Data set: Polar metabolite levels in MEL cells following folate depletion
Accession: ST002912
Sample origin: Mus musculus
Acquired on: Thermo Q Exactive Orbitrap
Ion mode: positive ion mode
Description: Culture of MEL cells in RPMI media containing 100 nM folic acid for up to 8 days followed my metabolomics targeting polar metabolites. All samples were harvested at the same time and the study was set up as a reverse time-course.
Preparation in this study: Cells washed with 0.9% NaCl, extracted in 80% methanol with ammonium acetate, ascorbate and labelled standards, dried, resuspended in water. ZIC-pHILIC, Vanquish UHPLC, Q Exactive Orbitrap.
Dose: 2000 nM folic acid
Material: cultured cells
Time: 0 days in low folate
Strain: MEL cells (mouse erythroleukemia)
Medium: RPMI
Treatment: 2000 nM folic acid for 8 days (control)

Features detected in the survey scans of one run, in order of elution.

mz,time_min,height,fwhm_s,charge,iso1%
686.775,19.58,1.1e5,6,-,-
624.775,19.58,8.9e4,6,-,-
562.776,19.58,8.9e4,7,-,-
646.757,19.58,8.1e4,7,-,-
328.881,19.58,6.8e4,9,-,-
186.924,19.58,6.4e4,9,-,-
314.889,19.58,6.3e4,9,-,-
690.721,19.58,6.3e4,7,-,-
144.881,19.58,5.5e4,6,-,-
250.051,19.60,7.1e5,50,-,-
228.909,19.60,2.7e5,12,-,-
156.042,19.60,1.2e5,48,-,-
87.092,19.60,1.1e5,86,-,-
412.822,19.63,4.9e5,8,1,5
478.794,19.63,3.8e5,7,1,5
518.787,19.63,1.4e5,7,-,-
518.812,19.63,1.3e5,7,-,-
600.732,19.63,1.2e5,7,-,-
540.794,19.63,1.1e5,7,-,-
580.813,19.63,1.1e5,10,-,-
374.827,19.63,1.1e5,8,-,-
602.794,19.63,8.6e4,9,-,-
500.869,19.63,7.6e4,10,-,-
284.867,19.63,6.9e4,9,1,6
242.910,19.63,6.6e4,10,-,-
147.162,19.63,5.5e4,16,-,-
456.812,19.63,1.8e5,8,-,-
534.761,19.63,9.2e4,5,-,-
328.866,19.65,5.5e5,10,1,6
494.768,19.65,2.8e5,6,1,3
434.830,19.65,2.7e5,7,1,4
558.831,19.65,2.2e5,9,-,-
412.848,19.65,2.1e5,10,-,-
496.831,19.65,1.9e5,5,-,-
472.786,19.65,1.7e5,7,-,-
222.917,19.65,1.6e5,10,-,-
284.876,19.65,1.4e5,10,-,-
596.787,19.65,1.3e5,7,-,-
218.896,19.65,9.9e4,12,-,-
618.768,19.65,9.6e4,7,-,-
572.742,19.65,7.8e4,6,-,-
182.925,19.65,7.0e4,23,-,-
122.945,19.65,6.7e4,17,-,-
678.705,19.65,6.6e4,6,-,-
556.768,19.65,6.0e4,7,-,-
634.741,19.65,5.7e4,7,-,-
718.724,19.65,5.5e4,6,-,-
578.750,19.65,5.4e4,6,-,-
388.803,19.65,5.0e5,8,-,-
428.796,19.65,3.3e5,8,1,2
450.804,19.65,2.1e5,8,-,-
510.742,19.65,1.9e5,8,-,-
534.786,19.65,9.5e4,8,-,-
390.866,19.65,6.4e4,9,-,-
512.740,19.65,6.3e4,8,-,-
80.954,19.67,2.9e5,19,-,-
574.805,19.67,2.3e5,9,-,-
156.945,19.67,1.9e5,22,-,-
178.903,19.67,1.4e5,19,-,-
202.917,19.67,1.3e5,12,-,-
240.886,19.67,7.7e4,9,-,-
196.938,19.67,7.4e4,10,-,-
198.923,19.67,6.3e4,12,-,-
550.735,19.67,6.1e4,6,-,-
300.841,19.67,6.0e4,11,-,-
696.741,19.67,5.6e4,6,-,-
139.087,19.67,5.2e4,13,-,-
244.883,19.70,2.6e5,13,-,-
428.822,19.70,2.6e5,10,-,-
444.770,19.70,2.5e5,7,-,-
512.804,19.70,1.8e5,7,-,-
306.883,19.70,1.5e5,12,-,-
144.933,19.70,1.3e5,7,-,-
488.760,19.70,1.3e5,8,-,-
612.760,19.70,1.2e5,9,-,-
390.801,19.70,9.4e4,8,-,-
550.759,19.70,8.9e4,7,-,-
650.716,19.70,7.9e4,7,-,-
588.716,19.70,7.0e4,7,-,-
446.768,19.70,6.4e4,9,-,-
610.697,19.70,6.1e4,7,-,-
300.850,19.70,6.0e4,10,-,-
490.823,19.70,5.3e4,7,-,-
366.821,19.72,6.3e5,10,1,2
138.919,19.72,4.9e5,7,-,-
404.777,19.72,4.4e5,10,1,2
590.779,19.72,2.9e5,10,-,-
466.778,19.72,2.2e5,10,-,-
528.778,19.72,2.1e5,9,-,-
504.735,19.72,2.1e5,8,-,-
526.716,19.72,1.9e5,8,-,-
628.734,19.72,1.7e5,13,-,-
346.837,19.72,1.4e5,13,-,-
566.733,19.72,1.2e5,12,-,-
666.690,19.72,1.1e5,13,-,-
728.690,19.72,9.8e4,15,-,-
406.840,19.72,9.0e4,13,-,-
592.777,19.72,8.8e4,9,-,-
750.671,19.72,8.3e4,9,-,-
468.776,19.72,7.7e4,10,-,-
304.862,19.72,7.6e4,7,-,-
462.742,19.72,7.1e4,9,-,-
528.714,19.72,7.1e4,8,-,-
286.835,19.72,6.5e4,11,-,-
530.777,19.72,6.4e4,9,-,-
300.201,19.72,5.2e4,6,-,-
234.870,19.75,1.1e5,10,-,-
344.839,19.77,6.4e5,15,-,-
322.857,19.77,5.2e5,16,-,-
444.796,19.77,4.4e5,14,-,-
161.905,19.77,3.8e5,23,-,-
482.752,19.77,2.8e5,13,1,12
340.804,19.77,2.5e5,15,-,-
384.793,19.77,2.2e5,13,-,-
460.744,19.77,2.0e5,9,-,-
176.866,19.77,1.9e5,9,-,-
542.690,19.77,1.7e5,12,-,-
320.836,19.77,1.2e5,20,-,-
506.796,19.77,1.0e5,15,-,-
176.864,19.77,1.0e5,16,-,-
522.706,19.77,1.0e5,10,-,-
630.732,19.77,8.1e4,10,-,-
316.815,19.77,7.1e4,20,-,-
478.716,19.77,7.0e4,12,-,-
544.688,19.77,6.6e4,9,-,-
604.690,19.77,6.4e4,12,-,-
163.903,19.77,6.1e4,15,-,-
212.912,19.77,5.6e4,13,-,-
506.732,19.77,5.4e4,9,-,-
704.644,19.77,5.3e4,7,-,-
358.775,19.77,5.2e4,13,-,-
420.751,19.80,4.1e5,13,1,2
606.753,19.80,3.5e5,17,-,-
544.752,19.80,2.8e5,15,1,13
520.709,19.80,1.9e5,10,-,-
238.891,19.80,1.8e5,31,-,-
476.718,19.80,1.6e5,10,-,-
162.905,19.80,1.6e5,26,-,-
164.897,19.80,1.5e5,20,-,-
582.708,19.80,1.5e5,16,-,-
446.794,19.80,1.3e5,15,-,-
682.663,19.80,1.3e5,16,-,-
646.707,19.80,1.0e5,15,-,-
766.645,19.80,9.5e4,13,-,-
160.892,19.80,9.3e4,15,-,-
560.661,19.80,7.1e4,17,-,-
584.706,19.80,7.0e4,15,-,-
720.618,19.80,6.6e4,15,-,-
160.956,19.80,5.5e4,22,-,-
160.896,19.82,2.4e5,19,-,-
140.917,19.82,1.6e5,23,-,-
218.891,19.82,1.1e5,19,-,-
324.855,19.82,1.0e5,22,-,-
274.858,19.82,6.5e4,12,-,-
498.726,19.84,3.5e5,17,-,-
262.855,19.84,2.8e5,20,-,-
220.864,19.84,1.0e5,22,-,-
882.575,19.84,6.2e4,12,-,-
460.770,19.87,7.2e5,18,1,5
177.879,19.87,5.0e5,22,-,-
356.777,19.87,4.1e5,13,-,-
176.867,19.87,4.1e5,10,-,-
560.726,19.87,4.0e5,17,-,-
436.725,19.87,3.7e5,17,1,3
340.829,19.87,3.6e5,20,1,2
522.770,19.87,2.9e5,13,1,4
644.708,19.87,2.5e5,16,-,-
160.894,19.87,2.3e5,19,-,-
422.814,19.87,2.1e5,18,-,-
536.683,19.87,2.0e5,15,1,6
562.724,19.87,2.0e5,17,-,-
250.891,19.87,1.9e5,3,-,-
302.809,19.87,1.7e5,13,-,-
608.751,19.87,1.7e5,13,-,-
744.664,19.87,1.5e5,15,-,-
782.619,19.87,1.4e5,14,-,-
698.637,19.87,1.3e5,17,-,-
179.877,19.87,1.2e5,20,-,-
574.637,19.87,1.2e5,20,-,-
429.240,19.87,9.4e4,21,-,-
178.865,19.87,8.5e4,20,-,-
620.664,19.87,8.5e4,14,-,-
746.662,19.87,7.7e4,13,-,-
784.617,19.87,6.9e4,17,-,-
684.661,19.87,6.6e4,10,-,-
98.926,19.87,6.1e4,22,-,-
664.680,19.87,5.9e4,16,-,-
638.635,19.87,5.9e4,15,-,-
402.766,19.87,5.6e4,15,-,-
844.618,19.87,5.6e4,9,-,-
490.738,19.87,5.2e4,4,-,-
180.871,19.89,6.9e5,22,-,-
622.726,19.89,5.3e5,17,1,10
660.682,19.89,3.1e5,19,1,18
760.637,19.89,1.9e5,17,-,-
500.724,19.89,1.7e5,17,-,-
238.875,19.89,1.6e5,22,-,-
558.663,19.89,1.4e5,17,-,-
642.696,19.89,7.2e4,13,-,-
280.844,19.89,6.9e4,25,-,-
